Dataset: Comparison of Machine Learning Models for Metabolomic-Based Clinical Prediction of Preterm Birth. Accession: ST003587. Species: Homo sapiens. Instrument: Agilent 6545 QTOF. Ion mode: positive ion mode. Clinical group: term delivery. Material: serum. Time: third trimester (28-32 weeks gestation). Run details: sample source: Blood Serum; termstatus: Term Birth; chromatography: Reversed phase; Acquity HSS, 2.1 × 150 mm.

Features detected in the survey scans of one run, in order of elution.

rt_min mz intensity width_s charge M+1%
11.56 438.287 6.8e2 7 - -
11.59 369.427 1.1e3 20 - -
11.62 512.502 1.7e3 6 1 32
11.62 606.394 4.5e2 13 - -
11.63 511.334 8.0e2 13 2 65
11.64 315.229 5.0e2 3 - -
11.67 431.275 1.2e3 8 - -
11.73 493.276 6.7e2 4 - -
11.73 584.381 4.9e2 13 - -
11.75 297.240 2.2e3 5 1 15
11.77 341.265 1.0e3 4 - -
11.78 199.170 7.9e2 3 - -
11.78 111.117 5.2e2 3 - -
11.78 309.203 3.3e3 4 1 18
11.78 332.279 5.0e2 5 - -
11.81 489.320 6.4e2 13 - -
11.83 303.231 4.9e2 5 - -
11.83 496.329 9.9e2 8 2 52
11.88 121.966 8.5e2 60 - -
11.88 145.985 4.9e2 86 - -
11.88 562.367 4.5e2 11 - -
11.93 335.151 5.8e2 5 - -
11.93 566.621 5.4e2 12 - -
11.94 394.294 4.6e2 3 - -
11.96 105.953 9.1e2 59 - -
11.98 124.087 1.1e3 79 - -
11.98 355.281 1.1e3 10 1 26
11.98 466.534 7.7e2 7 - -
11.99 311.255 1.6e3 8 - -
12.00 564.606 9.5e2 12 1 34
12.03 489.354 1.5e3 3 1 20
12.03 327.228 9.5e2 5 - -
12.03 509.380 7.9e2 3 - -
12.03 531.365 5.1e2 2 - -
12.03 461.365 4.6e2 4 - -
12.03 540.534 2.5e3 6 1 35
12.03 90.976 8.4e2 3 - -
12.03 527.256 4.8e2 2 - -
12.04 459.269 3.0e3 2 1 28
12.04 226.951 1.5e3 3 - -
12.04 326.162 6.0e2 4 - -
12.04 460.362 1.8e3 4 - -
12.04 432.331 5.9e2 2 - -
12.04 487.338 4.9e2 4 - -
12.04 533.379 4.5e2 4 - -
12.05 313.213 1.1e3 3 - -
12.05 140.068 7.4e2 7 - -
12.05 355.223 5.3e2 6 - -
12.05 333.241 4.6e2 4 - -
12.06 507.292 9.2e2 4 - -
12.06 537.339 4.8e2 3 - -
12.10 103.955 2.1e3 92 - -
12.11 443.333 5.3e2 5 - -
12.16 122.096 5.8e2 108 - -
12.19 134.118 1.1e3 55 - -
12.20 329.247 9.8e2 3 - -
12.20 385.166 2.0e3 3 1 28
12.20 373.210 8.9e2 5 - -
12.22 441.202 8.5e2 5 - -
12.22 111.020 6.3e2 103 - -
12.23 495.568 1.2e3 7 - -
12.23 314.268 1.4e3 4 - -
12.25 352.177 1.6e3 4 1 22
12.25 311.149 8.0e2 5 - -
12.28 357.239 1.5e3 6 1 24
12.32 525.350 7.0e2 8 - -
12.32 75.945 5.0e2 17 - -
12.33 274.273 6.7e2 28 - -
12.33 118.967 4.5e2 7 - -
12.34 520.580 5.1e2 11 - -
12.36 305.246 2.1e3 3 1 20
12.36 349.210 9.8e2 4 - -
12.36 365.159 5.0e2 3 - -
12.36 355.281 4.7e2 9 - -
12.36 535.396 6.0e2 5 - -
12.37 417.198 4.8e2 3 - -
12.37 429.153 7.0e2 4 - -
12.38 123.092 1.6e3 152 - -
12.39 489.353 5.4e2 6 - -
12.40 381.203 6.7e2 5 - -
12.40 508.580 4.9e2 9 - -
12.41 98.961 1.1e3 13 - -
12.41 186.981 1.4e3 14 - -
12.41 357.239 1.4e3 4 1 28
12.41 140.995 7.3e2 7 - -
12.42 118.967 4.8e2 6 - -
12.42 143.959 2.3e3 13 - -
12.42 100.956 4.8e2 6 - -
12.43 145.955 9.6e2 15 - -
12.43 139.987 6.8e2 14 - -
12.43 637.304 6.4e2 4 - -
12.43 99.969 5.2e2 15 - -
12.44 116.972 1.1e3 15 - -
12.46 654.330 6.0e2 5 - -
12.47 405.154 9.0e2 6 - -
12.48 727.273 2.0e3 2 1 32
12.48 489.353 9.4e2 5 - -
12.48 568.564 7.0e2 9 - -
12.48 437.193 5.2e2 6 - -
12.48 376.318 5.1e2 3 - -
12.48 140.068 1.1e3 4 - -
12.48 463.338 1.1e3 5 - -
12.48 559.394 6.2e2 4 - -
12.48 341.159 5.5e2 6 - -
12.48 513.353 5.4e2 3 - -
12.48 485.321 4.6e2 4 - -
12.49 535.395 1.9e3 3 1 30
12.49 557.378 7.9e2 3 - -
12.49 90.976 7.5e2 3 - -
12.49 340.165 6.7e2 6 - -
12.49 561.411 5.7e2 7 - -
12.51 487.338 6.6e2 7 - -
12.51 531.362 6.3e2 3 - -
12.51 509.380 1.8e3 3 1 30
12.54 381.202 5.5e2 3 - -
12.54 453.346 5.4e2 3 - -
12.55 523.599 2.7e3 8 1 21
12.55 130.159 4.6e2 26 - -
12.57 80.940 4.5e2 19 - -
12.59 100.956 5.3e2 14 - -
12.60 376.317 5.1e2 6 - -
12.60 99.969 4.8e2 17 - -
12.62 535.395 5.1e2 4 - -
12.74 363.182 1.4e3 3 1 25
12.74 561.411 5.3e2 11 - -
12.77 535.323 4.5e2 3 - -
12.80 408.307 1.2e3 4 1 21
12.80 431.383 7.1e2 5 - -
12.84 430.912 4.5e2 121 - -
12.88 491.369 2.3e3 4 1 28
12.89 469.387 1.0e3 4 1 28
12.89 514.445 6.2e2 4 - -
12.90 521.418 5.2e2 6 - -
12.91 552.634 6.0e2 13 - -
12.93 431.383 1.2e3 2 1 27
12.94 584.486 5.3e2 3 - -
12.95 424.281 4.7e2 5 - -
12.96 294.938 5.5e2 52 - -
12.96 583.393 1.5e3 3 1 37
12.96 90.976 1.3e3 4 - -
12.96 513.351 1.2e3 3 - -
12.96 250.177 7.1e2 5 - -
12.96 559.394 6.9e2 3 - -
12.96 605.375 5.0e2 3 - -
12.96 493.325 4.7e2 4 - -
12.97 537.411 1.1e3 2 1 29
12.97 586.502 9.4e2 5 1 35
12.97 266.173 8.8e2 4 - -
12.97 489.354 7.2e2 4 - -
12.97 607.390 2.3e3 3 1 29
12.97 158.964 1.5e3 7 - -
12.97 515.369 8.6e2 4 - -
12.97 437.192 6.6e2 5 - -
12.98 541.385 4.7e2 4 - -
12.99 140.068 8.2e2 5 - -
13.01 395.219 1.8e3 7 1 21
13.01 243.941 7.1e2 65 - -
13.02 414.326 4.7e2 200 - -
13.04 406.328 1.2e3 9 1 42
13.07 98.961 5.0e2 5 - -
13.10 514.445 5.7e2 9 - -
13.12 535.395 5.9e2 3 - -
13.12 380.208 1.9e3 5 - -
13.12 216.923 8.0e2 23 - -
13.12 140.068 6.9e2 3 - -
13.13 585.409 1.3e3 3 1 32
13.14 382.204 7.6e2 5 - -
13.14 339.182 5.6e2 6 - -
13.14 586.503 8.0e2 3 - -
13.16 708.509 4.6e2 30 - -
13.22 121.966 7.2e2 104 - -
13.38 122.096 4.8e2 104 - -
13.76 224.164 5.4e2 213 - -
13.86 494.565 6.9e2 80 - -
13.95 365.135 1.0e3 87 - -
14.00 105.953 7.2e2 104 - -
14.00 523.599 6.0e2 68 - -
14.06 130.159 4.6e2 111 - -
14.07 617.473 7.7e2 5 - -
14.07 519.401 7.4e2 4 - -
14.08 382.224 5.0e2 4 - -
14.08 423.250 3.1e3 4 1 25
14.11 460.268 5.4e2 12 - -
14.11 522.596 1.5e3 70 - -
14.18 107.966 5.4e2 107 - -
14.37 103.955 1.8e3 103 - -
14.39 413.265 1.8e3 5 1 23
14.40 436.341 7.6e2 5 - -
14.47 393.296 1.3e3 4 1 21
14.54 584.261 6.0e2 5 - -
14.55 629.233 7.2e2 5 1 41
14.55 299.139 6.6e2 5 - -
14.55 284.114 6.5e2 4 - -
14.57 585.269 3.4e3 6 1 30
14.63 274.273 4.8e2 25 - -
14.64 119.974 4.5e2 16 - -
14.67 339.344 5.2e2 6 - -
14.69 338.341 2.1e3 7 - -
14.71 145.985 4.8e2 27 - -
14.72 117.979 1.1e3 15 - -
